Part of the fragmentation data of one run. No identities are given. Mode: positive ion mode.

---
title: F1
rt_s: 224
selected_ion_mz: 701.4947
mzs: [298.9092, 326.2790, 362.1922, 363.1806, 364.8504, 383.0495, 400.9822, 420.2203, 440.1053, 460.6503, 478.2239, 483.1280, 668.9714, 701.4950]
intensities: [2, 2, 3, 3, 2, 3, 3, 3, 3, 3, 4, 4, 2, 100]

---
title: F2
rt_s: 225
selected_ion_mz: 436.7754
mzs: [210.0953, 212.0807, 251.1361, 252.0690, 296.1506, 303.0959, 349.1164, 350.1533, 355.1356, 361.2040, 372.2003, 381.1640, 402.2795, 419.2199]
intensities: [68, 69, 68, 62, 63, 79, 78, 69, 67, 66, 62, 62, 64, 100]

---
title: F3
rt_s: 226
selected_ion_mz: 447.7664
mzs: [223.0530, 229.0555, 240.1157, 262.1420, 271.0825, 285.1778, 287.1679, 291.1377, 306.1478, 331.1953, 333.0932, 375.1990, 403.7155, 425.2214]
intensities: [42, 40, 44, 41, 59, 40, 50, 48, 100, 44, 42, 44, 57, 69]

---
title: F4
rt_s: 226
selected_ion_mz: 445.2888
mzs: [193.0929, 199.0930, 207.0257, 223.1128, 224.9984, 227.0774, 246.0647, 315.1669, 359.1077, 362.2370, 375.1997, 391.2151, 425.2212, 435.1851]
intensities: [75, 86, 67, 69, 71, 76, 76, 91, 66, 75, 80, 66, 100, 76]

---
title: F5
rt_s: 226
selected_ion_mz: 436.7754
mzs: [177.1089, 203.0309, 211.1386, 223.0217, 229.1674, 249.1630, 317.1208, 338.1101, 339.2113, 343.1411, 375.1044, 411.2309, 434.2228, 435.1994]
intensities: [100, 76, 77, 65, 72, 70, 93, 64, 77, 68, 77, 65, 81, 89]

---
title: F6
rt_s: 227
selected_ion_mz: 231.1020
mzs: [173.1353, 181.0762, 182.0794, 183.0897, 193.0625, 213.0509, 213.1301, 214.0556, 215.0602, 216.0479, 217.0533, 228.0110, 229.0840]
intensities: [10, 21, 36, 11, 15, 9, 12, 100, 57, 20, 12, 9, 47]

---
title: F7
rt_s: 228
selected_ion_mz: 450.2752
mzs: [185.1342, 209.1296, 213.1636, 223.1318, 256.1231, 281.1744, 338.2034, 338.9566, 339.1212, 343.0936, 363.7128, 411.1728, 431.1780, 448.2517]
intensities: [56, 91, 53, 52, 65, 53, 70, 53, 64, 54, 87, 57, 100, 57]

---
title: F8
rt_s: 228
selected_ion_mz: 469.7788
mzs: [179.1611, 199.1203, 202.0599, 213.0946, 282.1263, 349.1989, 361.6761, 370.1992, 383.1094, 447.2368, 450.2303, 463.2552, 467.2176, 468.2480]
intensities: [68, 57, 68, 100, 64, 49, 54, 52, 70, 77, 54, 72, 78, 60]

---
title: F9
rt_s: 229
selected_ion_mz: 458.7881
mzs: [177.1121, 207.1496, 242.0170, 245.1842, 269.1048, 282.1908, 286.6997, 332.0771, 335.0825, 347.1695, 358.1756, 377.1140, 394.1775, 423.1134]
intensities: [100, 61, 58, 67, 56, 62, 71, 54, 65, 55, 55, 58, 68, 54]

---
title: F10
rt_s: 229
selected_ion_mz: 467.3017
mzs: [261.1509, 275.0404, 302.1628, 311.1602, 314.1290, 321.1184, 327.1990, 362.2012, 372.2114, 397.1832, 400.7740, 405.7067, 412.1895, 447.2606]
intensities: [76, 74, 75, 80, 73, 73, 89, 79, 92, 75, 79, 100, 79, 89]

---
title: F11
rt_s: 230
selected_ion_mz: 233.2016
mzs: [175.0975, 180.0295, 186.1806, 222.1494, 233.2028]
intensities: [9, 5, 10, 9, 100]

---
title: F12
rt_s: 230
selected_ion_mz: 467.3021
mzs: [237.1172, 238.0923, 240.1061, 294.9774, 303.1141, 316.1431, 339.1366, 342.0705, 347.1656, 393.2088, 426.1581, 435.2198, 448.2314, 465.7440]
intensities: [52, 62, 94, 49, 55, 60, 68, 59, 59, 58, 53, 100, 54, 49]

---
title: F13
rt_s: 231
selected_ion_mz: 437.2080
mzs: [235.1168, 275.8354, 283.0572, 287.0875, 295.0574, 375.1555, 401.1862, 402.1748, 403.1532, 404.1590, 420.1795, 421.1962, 422.1851, 437.2109]
intensities: [10, 8, 8, 8, 8, 10, 9, 9, 12, 8, 100, 27, 12, 15]

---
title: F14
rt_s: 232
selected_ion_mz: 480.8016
mzs: [229.1570, 241.1271, 245.1117, 251.1218, 263.0917, 287.1389, 288.1254, 303.1687, 326.2085, 367.2607, 368.6884, 378.0947, 447.3193, 479.2898]
intensities: [100, 64, 97, 62, 66, 57, 53, 60, 92, 52, 71, 54, 53, 72]

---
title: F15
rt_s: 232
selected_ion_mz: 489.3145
mzs: [196.0876, 284.1339, 295.0566, 306.1510, 309.0589, 352.8708, 353.9962, 358.1497, 358.1993, 394.9825, 395.1717, 433.5124, 469.2501, 481.2465]
intensities: [63, 60, 47, 48, 58, 51, 58, 47, 47, 60, 48, 66, 100, 51]

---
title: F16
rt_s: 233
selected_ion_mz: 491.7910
mzs: [199.0562, 253.1081, 290.1298, 294.0371, 324.0948, 337.1708, 349.1779, 358.1043, 389.7005, 413.4690, 421.2428, 469.2479, 470.2439, 489.2585]
intensities: [84, 76, 76, 80, 82, 100, 86, 97, 85, 76, 76, 95, 86, 81]

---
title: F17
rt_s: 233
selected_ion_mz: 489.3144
mzs: [177.1157, 209.1281, 210.1025, 221.1389, 237.1387, 238.0920, 242.1260, 247.1717, 283.1670, 286.0825, 296.2128, 331.2083, 406.2679, 457.2551]
intensities: [66, 69, 72, 68, 68, 79, 100, 65, 69, 95, 66, 86, 99, 78]

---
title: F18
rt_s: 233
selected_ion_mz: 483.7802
mzs: [217.1103, 230.1583, 259.9510, 289.0684, 305.6761, 312.1998, 321.1060, 324.1652, 326.2162, 403.1522, 424.0893, 429.1177, 459.8371, 481.2379]
intensities: [82, 82, 82, 78, 98, 79, 100, 98, 91, 89, 80, 88, 76, 76]

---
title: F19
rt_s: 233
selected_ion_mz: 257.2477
mzs: [172.0847, 181.0687, 181.1028, 182.0695, 184.0537, 199.0754, 200.0810, 206.0884, 209.0569, 212.0971, 227.0673, 228.0750, 237.0476, 255.0653]
intensities: [7, 13, 5, 12, 6, 17, 6, 6, 6, 4, 13, 7, 6, 100]

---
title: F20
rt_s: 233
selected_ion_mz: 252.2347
mzs: [169.0641, 171.0615, 171.0860, 180.0261, 181.0658, 193.1082, 197.0634, 198.0664, 199.0763, 209.0590, 220.9833, 227.0752, 233.1319, 237.0562]
intensities: [14, 25, 18, 17, 44, 18, 26, 13, 68, 28, 14, 100, 17, 27]

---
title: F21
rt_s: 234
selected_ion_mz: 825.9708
mzs: [249.2063, 272.9835, 275.0633, 455.1567, 469.1920, 504.2995, 605.1460, 606.9933, 614.9932, 673.6922, 693.9495, 822.0137, 823.0322, 825.9666]
intensities: [7, 6, 6, 8, 6, 8, 6, 7, 7, 7, 6, 9, 7, 100]

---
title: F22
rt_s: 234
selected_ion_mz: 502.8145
mzs: [177.1126, 189.1260, 199.1271, 203.1036, 237.0481, 297.0415, 314.1937, 353.1872, 363.2735, 395.4772, 435.2171, 463.2679, 483.1873, 501.2794]
intensities: [100, 36, 38, 37, 38, 43, 41, 37, 43, 39, 62, 39, 50, 43]

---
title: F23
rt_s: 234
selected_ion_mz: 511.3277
mzs: [218.0982, 235.1149, 303.0256, 309.9530, 349.1772, 371.7979, 375.1437, 386.4742, 395.4846, 447.7421, 463.2333, 480.2701, 490.1452, 509.2924]
intensities: [77, 66, 69, 71, 100, 76, 72, 96, 90, 67, 67, 66, 71, 75]

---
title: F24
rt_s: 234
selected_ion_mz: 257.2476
mzs: [171.0827, 178.0826, 199.0733, 200.0766, 208.1154, 209.0804, 210.0970, 215.0639, 227.0648, 229.0639, 231.0165, 244.0998, 255.0661]
intensities: [13, 14, 17, 9, 15, 14, 13, 26, 9, 17, 11, 13, 100]

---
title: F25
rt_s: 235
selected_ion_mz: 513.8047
mzs: [177.0977, 205.1133, 210.1192, 217.0788, 231.1415, 236.1211, 284.1442, 317.2101, 345.1587, 422.1793, 441.1900, 464.2431, 492.2635, 512.1592]
intensities: [70, 79, 70, 68, 84, 67, 72, 71, 66, 67, 73, 66, 100, 94]

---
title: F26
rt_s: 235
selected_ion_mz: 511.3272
mzs: [188.0890, 200.0450, 227.1032, 235.1199, 239.1492, 305.1091, 328.1761, 341.1109, 355.2170, 401.1510, 401.6670, 453.9440, 476.0632, 508.2987]
intensities: [60, 63, 65, 78, 96, 67, 88, 100, 63, 62, 65, 63, 60, 78]

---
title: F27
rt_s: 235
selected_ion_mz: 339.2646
mzs: [184.0471, 195.1427, 211.1384, 233.0671, 238.1243, 248.1691, 249.1410, 256.2719, 293.2593, 294.2617, 319.1857, 321.2604, 322.2396, 339.2686]
intensities: [17, 36, 17, 22, 21, 27, 18, 24, 53, 32, 15, 34, 35, 100]

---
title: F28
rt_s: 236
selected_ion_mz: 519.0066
mzs: [213.0938, 263.0361, 295.1210, 311.1346, 330.9737, 363.1229, 381.1075, 433.3193, 451.4915, 480.4841, 516.2791, 516.7784, 517.2330, 517.2898]
intensities: [35, 22, 25, 25, 20, 24, 22, 22, 33, 22, 100, 32, 23, 51]

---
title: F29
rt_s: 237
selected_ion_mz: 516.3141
mzs: [238.0875, 269.0891, 272.1013, 348.0804, 361.1051, 370.1382, 390.2045, 399.1273, 424.4806, 434.2779, 441.1526, 455.0758, 476.2495, 485.2143]
intensities: [75, 94, 71, 89, 77, 80, 99, 88, 100, 73, 89, 72, 70, 79]

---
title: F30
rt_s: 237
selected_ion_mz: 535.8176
mzs: [213.0907, 221.1428, 306.1448, 309.1945, 312.1961, 313.1979, 314.2003, 420.2301, 435.2185, 463.2440, 490.7955, 533.2994, 534.2061, 534.3015]
intensities: [68, 23, 18, 19, 100, 19, 28, 20, 26, 30, 18, 20, 21, 18]

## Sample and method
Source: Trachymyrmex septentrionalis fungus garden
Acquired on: maXis
Sample: method: C18 reversed phase, ESI, maXis Q-TOF; extract: dichloromethane/methanol; material: fungus garden
Project: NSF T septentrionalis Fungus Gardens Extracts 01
